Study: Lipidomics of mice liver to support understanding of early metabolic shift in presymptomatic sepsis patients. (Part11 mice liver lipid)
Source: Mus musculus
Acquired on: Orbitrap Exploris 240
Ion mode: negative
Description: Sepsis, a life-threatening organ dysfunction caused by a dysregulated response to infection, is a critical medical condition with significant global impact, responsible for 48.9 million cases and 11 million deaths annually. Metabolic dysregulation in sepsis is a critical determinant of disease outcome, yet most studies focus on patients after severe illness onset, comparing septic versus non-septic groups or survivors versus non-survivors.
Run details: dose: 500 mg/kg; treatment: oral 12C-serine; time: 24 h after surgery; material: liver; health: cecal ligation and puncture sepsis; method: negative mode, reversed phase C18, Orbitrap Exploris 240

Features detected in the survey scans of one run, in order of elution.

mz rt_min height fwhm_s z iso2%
616.461 4.63 7.7e4 5 1 -
230.843 4.63 5.9e4 24 - -
881.518 4.66 2.6e5 5 1 16
855.502 4.66 1.1e5 5 1 -
734.476 4.68 1.0e5 5 1 -
862.582 4.71 4.9e4 6 1 -
872.544 4.72 1.6e5 5 1 20
795.519 4.72 5.7e4 5 1 -
604.462 4.73 8.0e4 5 1 -
278.908 4.73 5.5e4 115 - -
232.915 4.76 7.7e4 160 - -
430.860 4.78 7.3e4 199 - -
822.528 4.80 9.6e4 8 - -
887.505 4.82 4.9e4 5 1 -
644.850 4.83 6.3e4 115 - -
882.519 4.85 7.7e4 9 - -
407.295 4.87 9.8e4 4 1 -
743.486 4.89 9.6e4 5 1 -
305.936 4.98 5.6e4 13 - -
866.515 5.00 7.5e4 9 - -
794.498 5.00 6.8e4 5 1 -
566.442 5.01 6.6e4 5 1 -
852.479 5.02 6.1e4 5 - -
745.502 5.02 5.9e4 6 1 -
916.532 5.02 5.6e4 6 1 -
914.450 5.02 5.0e4 5 - -
220.814 5.03 7.8e4 20 - -
719.534 5.06 9.5e4 7 1 -
630.477 5.08 6.3e4 7 1 -
734.476 5.10 6.0e4 6 1 -
821.532 5.10 5.8e4 5 - -
816.538 5.11 7.6e4 6 1 -
795.518 5.12 1.7e5 6 1 13
695.130 5.14 1.0e5 5 1 31
822.529 5.15 2.2e5 7 1 -
409.311 5.16 2.2e5 5 1 -
949.506 5.16 6.3e4 5 - -
544.173 5.17 9.8e4 5 1 97
837.489 5.17 5.0e4 4 - -
901.545 5.20 8.0e4 7 1 -
